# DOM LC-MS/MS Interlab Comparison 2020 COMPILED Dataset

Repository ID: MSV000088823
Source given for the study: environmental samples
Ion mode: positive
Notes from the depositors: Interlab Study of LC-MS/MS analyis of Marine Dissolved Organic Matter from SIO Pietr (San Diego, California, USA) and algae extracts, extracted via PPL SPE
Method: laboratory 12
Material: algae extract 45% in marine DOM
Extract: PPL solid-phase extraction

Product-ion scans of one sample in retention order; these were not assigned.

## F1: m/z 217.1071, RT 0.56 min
small [<10%] at m/z 127.075, 199.096, 156.074, 194.943, 174.084, 85.065, 113.060, 89.024, 87.045.
medium [10-50%] at m/z 111.044, 129.055, 83.050, 101.060, 89.060, 55.055.
large [>50%] at m/z 155.070, 173.081, 217.107.

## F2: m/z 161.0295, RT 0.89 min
small [<10%] at m/z 134.036, 72.938, 108.959.
medium [10-50%] at m/z 151.045, 102.971, 113.964, 131.974, 103.025, 137.998, 119.988, 143.997, 90.948, 121.035, 138.992.
large [>50%] at m/z 84.960, 133.035, 161.030, 120.981.

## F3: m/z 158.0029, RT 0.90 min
small [<10%] at m/z 136.001, 117.991, 111.969, 78.998, 55.935, 146.962, 129.979, 130.017, 134.999, 128.951.
medium [10-50%] at m/z 97.008, 106.992.
large [>50%] at m/z 125.003.

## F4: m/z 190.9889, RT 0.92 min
small [<10%] at m/z 118.035, 110.009, 190.989, 86.993, 105.963.
medium [10-50%] at m/z 146.030, 100.025, 105.004.
large [>50%] at m/z 128.020.

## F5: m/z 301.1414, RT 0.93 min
small [<10%] at m/z 259.964, 252.984, 222.944, 260.961, 204.934, 290.916, 232.928, 245.079, 250.938, 262.920, 84.961, 280.930, 258.963, 236.952, 254.961.
medium [10-50%] at m/z 278.964.
large [>50%] at m/z 301.141, 296.973.

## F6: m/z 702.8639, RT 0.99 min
small [<10%] at m/z 430.914, 294.939, 452.997.
medium [10-50%] at m/z 158.964, 362.927, 363.033.
large [>50%] at m/z 226.952, 90.977.

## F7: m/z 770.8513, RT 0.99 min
small [<10%] at m/z 453.001, 216.923, 294.938, 82.946, 362.863, 431.018, 218.921, 288.922, 278.893, 403.022, 430.857.
medium [10-50%] at m/z 158.964, 362.927, 363.032, 80.949, 430.911.
large [>50%] at m/z 226.951, 90.977.

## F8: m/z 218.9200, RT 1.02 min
small [<10%] at m/z 129.004, 100.076, 156.074, 98.060, 184.097.
medium [10-50%] at m/z 201.123, 139.087, 80.949, 90.977, 147.014, 183.113, 141.102, 97.065, 125.071, 83.061, 110.060, 190.952.
large [>50%] at m/z 82.946.

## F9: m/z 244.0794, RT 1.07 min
small [<10%] at m/z 199.108, 137.071, 227.103, 197.092, 184.084, 151.087, 226.069, 170.081, 197.991, 150.079, 203.053, 179.981.
medium [10-50%] at m/z 244.079, 209.092.
large [>50%] at m/z 186.100, 230.090.

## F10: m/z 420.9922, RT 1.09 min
small [<10%] at m/z 259.129, 364.037, 245.113, 80.949, 275.124, 164.921, 352.846.
large [>50%] at m/z 363.033.

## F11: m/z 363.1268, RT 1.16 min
small [<10%] at m/z 187.058, 304.137, 345.167, 270.117, 138.055, 270.986, 303.155, 126.055, 82.066, 56.051, 128.071, 217.068, 194.081, 269.111, 152.071, 110.061, 124.076.
large [>50%] at m/z 363.126.

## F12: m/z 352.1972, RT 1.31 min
medium [10-50%] at m/z 74.061, 88.076, 85.029, 118.087, 160.098, 98.061, 112.076, 83.050, 142.087, 60.082, 87.045, 58.066, 188.128, 97.029, 99.045, 100.076.
large [>50%] at m/z 352.202, 174.113.

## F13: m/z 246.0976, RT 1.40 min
small [<10%] at m/z 126.055, 199.989, 182.082, 138.055, 86.097, 186.100.
medium [10-50%] at m/z 72.082, 116.071, 118.087, 84.045, 200.092, 70.066, 152.071, 130.050, 184.097, 228.087, 210.076.
large [>50%] at m/z 246.097.

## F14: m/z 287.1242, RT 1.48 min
small [<10%] at m/z 70.066, 86.097, 259.129, 248.106, 72.081, 213.087, 255.097, 170.080, 242.106, 227.101, 111.044, 241.099, 209.091, 83.050, 168.065, 250.103.
medium [10-50%] at m/z 257.113.
large [>50%] at m/z 287.123.

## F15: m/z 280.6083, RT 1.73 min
medium [10-50%] at m/z 229.089, 251.102, 152.071, 203.023, 263.044, 149.024, 264.091, 241.088, 235.106, 110.061.
large [>50%] at m/z 263.103, 210.076, 164.072, 258.109, 120.081, 136.076, 248.113, 263.138.

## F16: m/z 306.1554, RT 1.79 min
medium [10-50%] at m/z 87.045, 84.045, 126.056, 70.066, 85.029, 98.061, 288.145, 289.119, 116.071, 88.076, 83.050, 74.061, 97.029, 60.046, 144.066.
large [>50%] at m/z 58.066, 130.087, 99.045.

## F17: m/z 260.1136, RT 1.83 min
medium [10-50%] at m/z 86.097, 214.108, 84.082, 116.071, 152.071, 130.087, 84.045, 70.066, 172.043, 242.102, 72.082, 201.113, 147.113, 182.081, 200.091, 224.092, 129.103.
large [>50%] at m/z 260.111.

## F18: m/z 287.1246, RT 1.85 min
small [<10%] at m/z 269.113, 84.045, 227.147, 87.045, 210.076, 128.071, 138.055, 84.082, 126.055, 255.134, 74.061.
medium [10-50%] at m/z 72.082, 70.066, 226.144, 86.097, 83.050, 111.045.
large [>50%] at m/z 287.125.

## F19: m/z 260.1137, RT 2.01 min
small [<10%] at m/z 197.129, 160.097.
medium [10-50%] at m/z 214.108, 116.071, 152.071, 130.087, 84.045, 70.066, 86.097, 242.102, 154.087, 172.043, 84.082, 182.082, 224.092, 200.093, 242.148.
large [>50%] at m/z 260.111.

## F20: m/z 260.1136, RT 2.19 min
small [<10%] at m/z 160.097, 200.092, 242.103, 84.045, 86.097, 186.076, 122.061, 136.076, 70.066, 242.151.
medium [10-50%] at m/z 214.108, 152.071, 182.082, 130.087, 154.087, 224.092, 172.043.
large [>50%] at m/z 260.113.

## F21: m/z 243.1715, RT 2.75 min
small [<10%] at m/z 70.066, 225.156, 197.129, 101.116, 84.082, 110.061, 98.061, 168.139, 72.082, 226.142, 69.071, 197.162, 152.071, 114.092.
medium [10-50%] at m/z 99.093, 86.098, 85.066.
large [>50%] at m/z 100.113.

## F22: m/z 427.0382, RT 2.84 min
small [<10%] at m/z 299.125, 270.118, 285.109, 212.057, 213.088, 300.132, 272.134, 197.056, 241.120, 244.082, 239.103, 223.108, 283.130, 257.078, 223.073.
medium [10-50%] at m/z 271.130.
large [>50%] at m/z 427.038, 269.114.

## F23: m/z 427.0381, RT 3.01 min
small [<10%] at m/z 299.125, 270.117, 212.056, 213.088, 285.109, 241.119, 253.119, 409.116, 197.057, 70.066, 257.077, 223.109, 391.113, 244.082, 272.134.
medium [10-50%] at m/z 271.130.
large [>50%] at m/z 427.038, 269.114.

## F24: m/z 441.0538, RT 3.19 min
small [<10%] at m/z 313.141, 284.133, 299.125, 223.109, 226.072, 211.073, 258.097, 271.094, 253.119, 286.149, 237.088, 227.105, 297.146, 267.136, 265.119.
medium [10-50%] at m/z 285.146.
large [>50%] at m/z 441.054, 283.130.

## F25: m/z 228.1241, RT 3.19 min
small [<10%] at m/z 154.087, 80.051, 168.103, 123.081, 74.025, 196.098, 182.084, 123.100, 86.098, 183.120, 72.083, 70.067.
medium [10-50%] at m/z 95.087, 150.092, 210.077.
large [>50%] at m/z 122.097, 182.118, 228.122.

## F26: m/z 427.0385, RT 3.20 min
small [<10%] at m/z 299.125, 270.118, 409.121, 244.082, 285.110, 212.057, 391.109, 239.104, 241.119, 363.116, 257.079, 213.089, 300.131, 272.133, 253.120.
medium [10-50%] at m/z 271.130.
large [>50%] at m/z 427.038, 269.114.

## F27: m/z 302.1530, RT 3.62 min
small [<10%] at m/z 285.124, 216.117, 86.097, 285.090, 72.082, 240.116, 243.114, 70.066, 81.071, 84.082, 84.045, 241.137, 83.050, 99.045, 95.087, 257.127, 102.092.
large [>50%] at m/z 302.151.

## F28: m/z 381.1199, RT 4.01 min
medium [10-50%] at m/z 318.136, 349.141, 345.140, 364.104, 289.111, 317.145, 201.092, 336.148, 271.100, 120.082, 246.114.
large [>50%] at m/z 363.159, 381.119, 363.114, 105.071, 335.119, 317.105, 364.142.

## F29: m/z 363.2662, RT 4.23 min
small [<10%] at m/z 345.144, 105.071, 331.131, 346.131, 319.204, 303.134, 317.147, 299.132, 318.136, 109.066, 317.107, 148.113, 345.103, 264.197, 83.050, 70.066, 95.087.
large [>50%] at m/z 363.267.

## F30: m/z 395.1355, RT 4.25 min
medium [10-50%] at m/z 303.127, 285.115, 332.116, 136.077, 211.112, 317.111, 227.108, 121.066.
large [>50%] at m/z 349.137, 377.130, 331.122, 378.113, 377.178, 257.118, 378.162, 350.126, 359.117, 271.098.

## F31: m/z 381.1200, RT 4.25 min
medium [10-50%] at m/z 317.105, 349.142, 345.139, 363.115, 189.093, 317.144, 271.100, 243.104, 173.098, 215.109, 197.098, 201.093, 145.102, 335.119, 303.131, 335.159.
large [>50%] at m/z 363.156, 364.144.

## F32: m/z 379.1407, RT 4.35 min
medium [10-50%] at m/z 334.131, 347.125, 245.117, 227.108, 343.122, 201.092, 273.115, 319.128, 109.066, 287.132, 83.050, 362.164.
large [>50%] at m/z 361.137, 362.127, 333.140, 361.176, 315.126, 213.091.

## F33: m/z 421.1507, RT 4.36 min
medium [10-50%] at m/z 385.134, 376.143, 95.050, 99.045, 375.150, 389.134, 152.072, 83.050, 81.071, 213.092, 358.132, 111.045, 315.129, 86.098, 93.071.
large [>50%] at m/z 403.147, 404.137, 357.138.

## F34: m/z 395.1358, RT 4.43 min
medium [10-50%] at m/z 201.092, 359.116, 161.096, 187.113, 303.127, 285.114, 363.119, 271.098, 215.108, 229.087, 173.097.
large [>50%] at m/z 377.125, 395.135, 349.132, 378.162, 331.120, 317.107, 243.103.

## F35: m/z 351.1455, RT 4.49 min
medium [10-50%] at m/z 173.097, 291.133, 245.116, 315.126, 120.081, 157.102, 333.102, 213.092, 145.102, 301.119.
large [>50%] at m/z 333.143, 334.131, 319.130, 164.071, 86.098, 287.131, 306.135, 305.145.

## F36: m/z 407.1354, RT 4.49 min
medium [10-50%] at m/z 227.108, 333.142, 315.127, 124.077, 83.050, 371.117.
large [>50%] at m/z 362.235, 389.124, 407.141, 389.178, 375.157, 86.097, 120.082, 343.120, 390.163, 363.238, 112.077, 361.131.

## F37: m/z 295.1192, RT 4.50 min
medium [10-50%] at m/z 175.076, 276.125, 159.081, 203.107, 250.146, 119.086, 204.102.
large [>50%] at m/z 278.140, 278.104, 124.076, 277.156, 161.097, 232.097, 277.118, 103.040, 189.091, 231.101, 250.108.

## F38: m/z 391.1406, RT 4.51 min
medium [10-50%] at m/z 83.050, 327.126, 331.122, 239.108, 225.092, 95.050, 147.081, 359.123, 183.117, 105.071, 285.114.
large [>50%] at m/z 149.024, 373.134, 373.182, 345.137, 374.165, 313.112, 109.066.

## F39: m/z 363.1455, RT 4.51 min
medium [10-50%] at m/z 318.137, 317.143, 303.132, 299.133, 257.117, 211.113, 253.124, 185.097, 345.104, 111.045, 121.066, 327.126, 187.113, 229.123.
large [>50%] at m/z 345.142, 287.140, 331.130, 346.132.

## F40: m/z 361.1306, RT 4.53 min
medium [10-50%] at m/z 297.115, 135.081, 100.077, 287.130, 105.071, 119.086, 301.111, 173.097, 227.108, 84.046, 157.103.
large [>50%] at m/z 315.126, 343.126, 144.066, 109.066, 269.118, 343.165, 93.071.

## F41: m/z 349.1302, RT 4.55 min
medium [10-50%] at m/z 332.115, 317.152, 289.154, 285.115, 86.097, 229.086, 157.102, 243.104, 317.114, 215.107, 201.092, 109.066.
large [>50%] at m/z 331.166, 331.125, 120.082, 289.116, 303.129, 332.153.

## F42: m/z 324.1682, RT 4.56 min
small [<10%] at m/z 120.082, 292.144, 306.136, 306.099, 307.125, 250.130, 180.102, 208.030, 278.137, 261.111, 59.050, 173.096, 191.108, 89.061, 292.083, 279.126, 215.108.
large [>50%] at m/z 324.168.

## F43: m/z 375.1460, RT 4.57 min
medium [10-50%] at m/z 105.071, 330.138, 93.071, 95.050, 315.130, 157.102, 119.086, 329.106, 159.081.
large [>50%] at m/z 357.140, 86.097, 109.066, 329.140, 358.172, 70.066, 83.050, 185.097, 343.130.

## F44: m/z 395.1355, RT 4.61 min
medium [10-50%] at m/z 243.102, 349.133, 378.155, 215.108, 227.107, 377.173, 289.109, 120.082, 303.127, 359.115, 271.097, 332.152, 229.124, 109.066.
large [>50%] at m/z 395.133, 377.125, 331.120, 285.114.

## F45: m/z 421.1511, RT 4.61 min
medium [10-50%] at m/z 269.119, 227.108, 404.138, 357.133, 375.151, 83.050, 385.133, 109.066, 404.178, 358.133, 297.115, 361.134, 86.097, 93.071, 95.050, 173.097.
large [>50%] at m/z 421.148, 403.144.

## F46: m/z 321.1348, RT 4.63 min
medium [10-50%] at m/z 171.118.
large [>50%] at m/z 303.131, 304.121, 276.125, 215.107, 289.119, 275.132, 159.081, 229.122, 187.112, 173.097, 161.097, 261.123, 201.091, 145.102, 257.116, 133.103, 289.157.

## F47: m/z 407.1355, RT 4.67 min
medium [10-50%] at m/z 95.050, 119.086, 135.081, 297.115, 86.098, 257.119, 227.109, 347.161, 147.081, 287.130.
large [>50%] at m/z 389.126, 407.131, 389.174, 361.130, 315.128, 343.118, 390.159, 120.082.

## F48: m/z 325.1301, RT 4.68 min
medium [10-50%] at m/z 201.092, 306.135, 109.066, 294.100, 89.061.
large [>50%] at m/z 308.115, 120.082, 175.113, 307.125, 261.112, 308.151, 161.096, 280.120, 95.087, 203.108, 121.085, 292.145, 119.086.

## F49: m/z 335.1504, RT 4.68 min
medium [10-50%] at m/z 229.122, 318.209, 201.092, 271.134, 173.097, 289.143, 229.085, 143.086, 107.086, 145.102, 159.081, 105.070.
large [>50%] at m/z 303.135, 317.147, 317.109, 318.136, 289.110, 243.101.

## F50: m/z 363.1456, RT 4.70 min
medium [10-50%] at m/z 109.066, 107.086, 327.125, 253.124, 331.129, 197.098, 105.071, 199.113.
large [>50%] at m/z 345.142, 346.130, 317.143, 215.107, 299.130, 303.130, 211.114, 346.169, 173.097, 183.118.

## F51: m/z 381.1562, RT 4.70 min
medium [10-50%] at m/z 317.105, 349.141, 271.135, 299.130, 159.081, 99.045, 335.117, 289.111, 157.102, 317.143, 119.086, 336.146.
large [>50%] at m/z 363.152, 364.142, 318.134, 363.105, 229.123, 215.108.

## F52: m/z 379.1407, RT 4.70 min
medium [10-50%] at m/z 347.161, 361.138, 315.126, 333.138, 347.123, 362.122, 361.181, 362.164, 86.097, 301.111, 173.097, 157.102, 241.124, 269.119, 175.077, 271.135, 199.113.
large [>50%] at m/z 379.146.

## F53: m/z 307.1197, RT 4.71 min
medium [10-50%] at m/z 131.086, 243.101, 219.100.
large [>50%] at m/z 290.140, 289.116, 201.091, 290.104, 276.125, 261.117, 275.107, 216.103, 275.138, 215.107, 145.102, 289.154, 173.097, 262.108, 262.145.

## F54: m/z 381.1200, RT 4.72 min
medium [10-50%] at m/z 164.072, 304.121, 109.066, 299.129.
large [>50%] at m/z 363.154, 349.140, 364.140, 173.097, 201.092, 335.153, 317.141, 229.123, 345.136, 215.107, 336.142, 83.050, 257.117, 157.102.

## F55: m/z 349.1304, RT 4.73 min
medium [10-50%] at m/z 187.113, 160.076, 201.092, 211.112, 215.107.
large [>50%] at m/z 331.124, 331.165, 317.152, 303.127, 202.087, 332.152, 285.115, 289.115, 109.066, 304.192, 304.121, 317.114, 275.140.

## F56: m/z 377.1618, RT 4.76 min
medium [10-50%] at m/z 120.082, 95.050.
large [>50%] at m/z 359.160, 86.097, 331.157, 359.111, 360.145, 313.146, 345.146, 70.066, 331.119, 227.107, 285.115, 257.119, 107.086, 199.113, 135.081, 215.108.

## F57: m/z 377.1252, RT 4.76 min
medium [10-50%] at m/z 107.087, 359.116, 119.086, 95.051, 70.066, 313.109, 317.144, 135.081, 360.147, 271.100, 199.113.
large [>50%] at m/z 377.129, 359.157, 345.146, 331.121, 331.157, 86.097, 313.146.

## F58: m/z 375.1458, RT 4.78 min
medium [10-50%] at m/z 343.130, 109.066, 197.097, 311.131, 147.082, 93.071, 157.103, 119.087, 135.081, 269.121, 105.071.
large [>50%] at m/z 357.139, 70.066, 329.143, 86.097, 358.172, 107.086, 95.050.

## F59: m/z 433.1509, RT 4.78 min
medium [10-50%] at m/z 416.175, 123.081, 95.086, 124.076, 107.087, 387.147, 111.045, 167.071, 267.140, 135.081, 163.076, 97.066, 373.134, 341.141, 86.097.
large [>50%] at m/z 415.143, 95.050, 83.050.

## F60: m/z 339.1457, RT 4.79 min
medium [10-50%] at m/z 266.103, 307.130, 191.107, 95.087, 294.137, 308.115, 280.153, 173.097, 262.110, 189.092, 124.076, 280.122, 138.092.
large [>50%] at m/z 322.132, 321.139, 275.131, 88.040, 201.091.
